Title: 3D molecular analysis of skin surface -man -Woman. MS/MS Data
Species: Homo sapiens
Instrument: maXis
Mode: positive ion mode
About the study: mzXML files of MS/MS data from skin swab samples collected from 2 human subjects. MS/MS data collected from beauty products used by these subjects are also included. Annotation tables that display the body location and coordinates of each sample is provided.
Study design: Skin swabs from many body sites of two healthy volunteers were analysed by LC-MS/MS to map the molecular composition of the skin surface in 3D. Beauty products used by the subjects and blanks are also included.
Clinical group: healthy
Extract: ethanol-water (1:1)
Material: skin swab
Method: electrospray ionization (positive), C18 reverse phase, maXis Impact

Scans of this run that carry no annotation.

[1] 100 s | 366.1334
{"mz": [84.0952,129.8382,175.9677,227.1267,252.9809,262.1062,285.1309,335.0415,337.2236,359.2498],
 "intensity": [69,81,100,63,69,87,75,94,92,85]}

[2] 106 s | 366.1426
{"mz": [213.8844,230.0698,252.0859,263.1707,305.2491,313.9798,321.2079,326.0243,333.9312,366.1422],
 "intensity": [49,47,47,72,75,50,100,49,49,87]}

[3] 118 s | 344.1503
{"mz": [123.0440,163.0782,184.0991,185.0845,216.0497,249.9541,252.0385,281.1088,301.1457,305.2039],
 "intensity": [50,100,40,39,23,38,32,40,38,33]}

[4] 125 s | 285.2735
{"mz": [75.9607,135.0511,237.2219,243.2298,245.0629,258.2471,266.2533,283.1913,283.2696,285.2760],
 "intensity": [20,17,17,19,17,18,17,20,22,100]}

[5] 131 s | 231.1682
{"mz": [175.1922,182.9827,213.1892,215.1641,217.1070,229.0263,229.0986,229.1481,229.2161,231.1683],
 "intensity": [48,33,39,58,48,37,41,52,49,100]}

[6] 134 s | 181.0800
{"mz": [97.9706,113.9586,124.0439,125.0501,141.9619,142.9609,159.9648,165.0916,181.0806],
 "intensity": [55,21,31,30,100,21,44,29,62]}

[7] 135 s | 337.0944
{"mz": [148.0432,224.0951,225.0168,225.1153,239.8163,296.1306,313.0245,317.7291,318.8760,319.1889],
 "intensity": [75,41,51,59,66,83,56,100,51,47]}

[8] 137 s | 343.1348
{"mz": [105.0381,163.0750,193.0523,198.2247,212.9393,231.1669,241.0602,299.1973,321.2512,341.2670],
 "intensity": [28,100,25,24,28,22,22,22,32,23]}

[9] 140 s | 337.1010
{"mz": [211.8052,244.9945,249.0046,255.1032,255.8826,256.0036,260.9024,316.1701,335.1798,337.1043],
 "intensity": [21,23,17,15,13,19,30,14,38,100]}

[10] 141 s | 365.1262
{"mz": [143.9193,197.0217,213.0295,284.8856,296.0932,304.9988,305.3708,316.1490,327.0097,343.1781],
 "intensity": [73,100,63,58,66,58,75,71,85,58]}

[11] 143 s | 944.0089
{"mz": [85.9820,414.2567,460.9771,467.7322,726.3771,777.4708,840.4946,856.1640,892.8723,943.9999],
 "intensity": [21,18,15,19,14,25,22,14,18,100]}

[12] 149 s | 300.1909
{"mz": [140.0792,217.9374,240.9609,253.9628,257.2477,258.0390,258.2530,275.2558,281.1917,286.1799],
 "intensity": [42,38,52,35,100,38,34,43,37,40]}

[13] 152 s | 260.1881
{"mz": [75.1044,126.1273,167.1745,168.8644,216.0552,227.1444,234.0565,241.2113,243.2310,258.2496],
 "intensity": [69,67,79,90,100,85,81,77,67,98]}

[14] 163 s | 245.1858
{"mz": [95.0495,102.0941,111.1146,139.0494,141.0870,225.1481,229.2160,243.1176,243.1873,245.1875],
 "intensity": [17,15,16,16,14,21,19,15,15,100]}

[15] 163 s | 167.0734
{"mz": [111.0097,119.9593,121.1021,125.0412,125.9866,135.0419,141.0563,142.0580,149.9626,165.0583],
 "intensity": [100,85,94,91,68,98,57,68,94,77]}

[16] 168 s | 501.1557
{"mz": [92.9269,110.0701,152.0292,153.0198,274.1377,297.1144,327.6863,404.0866,478.8249,501.1562],
 "intensity": [8,8,9,9,9,8,8,10,10,100]}

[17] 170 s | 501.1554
{"mz": [98.9739,143.9191,147.0423,177.0199,241.1397,251.1227,276.1219,454.7205,491.2606,501.1584],
 "intensity": [13,13,12,12,13,12,14,13,12,100]}

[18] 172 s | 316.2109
{"mz": [102.0917,139.0824,149.0548,167.0744,195.0680,201.1526,229.0625,283.3322,285.0938,316.2130],
 "intensity": [24,29,32,25,27,31,28,25,26,100]}

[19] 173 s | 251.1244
{"mz": [141.0729,143.0466,180.9771,213.1224,215.0007,219.0175,232.1303,249.0675,249.1052,251.1264],
 "intensity": [37,35,36,35,32,38,43,43,32,100]}

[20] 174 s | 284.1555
{"mz": [152.8501,168.0586,177.1604,180.0278,243.2313,251.2112,257.2471,261.0375,282.1475,284.1547],
 "intensity": [38,48,37,48,47,58,43,73,56,100]}

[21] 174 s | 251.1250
{"mz": [113.0193,115.9561,120.0771,150.0967,157.0943,188.9592,207.8812,232.0847,235.1023,251.1259],
 "intensity": [9,12,9,10,10,9,10,9,9,100]}

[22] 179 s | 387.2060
{"mz": [103.0647,174.1058,188.1283,203.1362,207.1367,208.1366,223.0594,304.1023,337.6840,363.6958],
 "intensity": [35,30,33,33,100,35,30,39,33,38]}

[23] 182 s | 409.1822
{"mz": [155.0750,223.0890,262.1501,278.1575,311.0940,336.1385,345.0828,402.4557,406.8478,409.1807],
 "intensity": [12,10,10,10,10,11,12,13,11,100]}

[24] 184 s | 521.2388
{"mz": [131.0907,176.1181,223.0981,251.1259,350.7557,415.9271,424.1138,442.7176,459.1667,471.7912],
 "intensity": [35,39,41,100,45,47,45,46,42,50]}

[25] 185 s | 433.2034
{"mz": [168.0791,223.0981,282.0871,303.0758,312.1834,355.6671,397.2422,412.1727,415.2555,433.2050],
 "intensity": [24,23,22,24,26,26,24,25,22,100]}

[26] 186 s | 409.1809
{"mz": [134.0353,251.1321,265.1404,271.0717,278.1629,281.0751,369.1554,389.2379,407.1878,409.1839],
 "intensity": [35,44,46,38,56,44,36,53,93,100]}

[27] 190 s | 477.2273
{"mz": [137.0546,159.1037,180.9340,223.0920,299.1178,315.1725,336.2699,416.0527,431.1433,477.2311],
 "intensity": [13,17,14,14,14,14,14,15,17,100]}

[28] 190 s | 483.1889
{"mz": [133.0394,281.1317,314.1346,373.6584,384.6571,453.1174,457.9943,480.9428,481.2574,483.1861],
 "intensity": [33,30,36,28,29,30,32,32,89,100]}

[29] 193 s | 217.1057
{"mz": [128.0615,129.0679,131.0451,145.0627,177.1232,179.9849,189.0932,201.1892,215.0822,217.1061],
 "intensity": [27,32,26,21,21,25,31,22,27,100]}

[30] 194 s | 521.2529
{"mz": [111.0014,234.1024,305.1570,387.9120,460.9213,461.1435,485.5602,519.1125,519.2738,521.2577],
 "intensity": [15,17,14,15,17,14,14,36,14,100]}

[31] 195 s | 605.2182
{"mz": [199.1029,337.1124,392.1181,442.1067,456.1270,522.1309,535.9515,572.9710,603.2134,605.2236],
 "intensity": [29,47,28,30,31,27,33,36,53,100]}

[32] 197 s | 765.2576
{"mz": [183.0984,337.1064,345.0830,353.2202,454.9370,505.1835,709.1267,738.8099,741.9022,765.2513],
 "intensity": [58,63,61,61,60,57,57,59,61,100]}

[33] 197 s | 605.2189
{"mz": [138.0538,254.1344,288.1432,300.1274,303.1174,355.1380,365.1292,587.3298,603.2069,605.2240],
 "intensity": [15,16,12,12,12,13,21,20,55,100]}

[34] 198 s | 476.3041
{"mz": [175.0947,203.2071,225.0907,279.1384,287.1068,297.1463,367.2610,394.1461,397.1470,473.2480],
 "intensity": [36,36,37,52,37,100,37,41,37,43]}

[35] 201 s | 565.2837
{"mz": [152.0684,307.1398,321.1296,323.1499,337.1042,343.0984,490.9781,525.5393,563.1423,565.2856],
 "intensity": [4,4,5,3,4,4,4,4,7,100]}

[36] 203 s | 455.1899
{"mz": [123.0459,155.0675,181.0584,209.0217,239.0901,241.0690,306.1949,334.1851,424.4944,453.3392],
 "intensity": [23,24,24,24,100,22,24,23,23,23]}

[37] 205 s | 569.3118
{"mz": [147.1148,154.8695,177.1127,212.0950,212.2283,323.1661,327.2183,531.8259,539.0936,569.3174],
 "intensity": [9,8,8,8,8,8,8,9,10,100]}

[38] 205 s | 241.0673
{"mz": [94.9719,125.1013,143.1037,173.1355,181.0450,193.1030,207.1013,239.0886,239.1178,241.0657],
 "intensity": [26,28,23,26,41,25,25,100,25,70]}

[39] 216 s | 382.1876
{"mz": [131.0953,248.1380,267.1635,371.1964,371.7003,372.1905,373.0934,379.6826,380.1985,382.1879],
 "intensity": [9,10,8,18,9,8,9,9,14,100]}

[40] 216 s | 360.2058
{"mz": [105.0344,136.0499,197.1173,227.1690,232.1302,275.1241,286.1634,320.0643,351.1980,351.7020],
 "intensity": [52,60,50,49,49,58,52,51,100,82]}

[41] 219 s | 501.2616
{"mz": [292.1198,316.1805,350.8674,371.2962,382.2330,448.2718,499.0332,499.1943,499.2338,501.2636],
 "intensity": [32,30,30,28,46,28,28,28,31,100]}

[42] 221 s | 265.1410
{"mz": [154.8026,156.1303,175.0737,191.1075,204.0592,205.0898,209.1145,249.1134,249.1345,265.1404],
 "intensity": [17,16,16,17,24,21,27,29,27,100]}

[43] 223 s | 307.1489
{"mz": [109.0638,159.0636,175.1105,243.0697,247.1662,275.0216,289.1102,291.1477,305.1599,307.1505],
 "intensity": [15,14,17,17,16,17,15,15,16,100]}

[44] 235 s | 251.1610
{"mz": [113.9736,117.0561,173.1356,194.0742,205.1583,207.0585,211.2379,243.1196,249.1487,251.1626],
 "intensity": [23,31,21,20,22,25,27,25,27,100]}

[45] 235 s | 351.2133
{"mz": [118.0704,195.1098,201.1329,276.7509,294.1852,309.1492,315.1906,331.1438,349.1981,351.2141],
 "intensity": [23,20,22,19,20,24,20,22,53,100]}

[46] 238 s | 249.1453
{"mz": [107.0941,123.0815,189.0879,201.1583,207.1415,232.0514,233.0804,247.0268,247.1301,249.1466],
 "intensity": [42,32,29,24,29,26,41,38,32,100]}

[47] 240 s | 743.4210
{"mz": [217.1158,323.1483,333.7966,383.1477,696.3033,739.2236,740.9367,741.3624,741.8870,743.4119],
 "intensity": [26,29,26,48,27,29,29,27,29,100]}

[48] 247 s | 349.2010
{"mz": [142.0152,173.1433,186.9318,189.0959,244.0917,257.0937,331.1977,347.1534,347.1784,349.1988],
 "intensity": [18,20,20,21,18,18,20,24,17,100]}

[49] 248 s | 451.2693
{"mz": [82.0633,130.0604,152.0758,317.1757,380.1617,389.4068,394.2054,397.9724,435.2713,449.2417],
 "intensity": [33,37,42,32,37,42,37,36,42,100]}

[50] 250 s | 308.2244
{"mz": [101.0219,104.0631,105.0693,122.0611,135.0811,147.0808,167.1436,197.1107,247.0733,308.2228],
 "intensity": [18,20,20,41,26,20,18,17,20,100]}

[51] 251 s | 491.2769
{"mz": [126.8772,165.0939,199.1238,205.1465,250.7946,263.1298,476.5842,478.4979,489.2440,491.2700],
 "intensity": [27,28,29,31,29,25,30,31,30,100]}

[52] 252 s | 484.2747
{"mz": [133.0899,188.1037,221.1402,249.0986,261.1562,300.1341,372.2977,383.2297,434.7255,482.2495],
 "intensity": [74,74,79,77,98,90,90,90,92,100]}

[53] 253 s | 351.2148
{"mz": [127.1128,149.0948,183.0929,221.0308,243.1504,285.0432,333.7491,334.1600,349.1929,351.2142],
 "intensity": [5,6,5,5,5,6,5,5,21,100]}

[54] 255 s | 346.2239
{"mz": [175.0703,204.0932,209.1110,211.2405,215.0821,249.1425,275.2063,327.2103,331.0635,346.2248],
 "intensity": [61,63,64,71,76,61,60,74,65,100]}

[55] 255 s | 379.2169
{"mz": [137.0965,153.0985,189.0876,195.0984,237.1512,238.0901,321.1402,357.2112,377.1870,379.2128],
 "intensity": [24,24,25,27,27,26,24,28,34,100]}

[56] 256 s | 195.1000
{"mz": [95.0883,133.0647,135.0465,161.0529,170.9764,175.1000,177.0491,190.9507,193.1185,195.0992],
 "intensity": [25,17,15,17,21,14,28,15,16,100]}

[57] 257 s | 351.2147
{"mz": [109.0993,188.2132,232.0878,235.1299,257.1068,261.1244,263.1610,305.1760,349.1968,351.2135],
 "intensity": [3,3,3,3,3,3,3,4,14,100]}

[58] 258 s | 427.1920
{"mz": [165.0559,209.1142,243.1180,275.1358,355.1421,361.0969,408.2145,411.2097,425.2188,427.1942],
 "intensity": [19,17,16,29,17,17,16,17,29,100]}

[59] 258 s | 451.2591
{"mz": [207.0671,251.0756,267.1474,295.1555,311.7689,399.1649,431.2118,439.1945,449.2093,449.2511],
 "intensity": [65,71,58,60,60,63,59,59,82,100]}

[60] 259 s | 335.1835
{"mz": [207.0965,212.0457,215.1348,216.1490,275.1637,275.2264,301.1766,305.1654,333.2803,335.1831],
 "intensity": [11,10,11,10,11,11,11,11,10,100]}
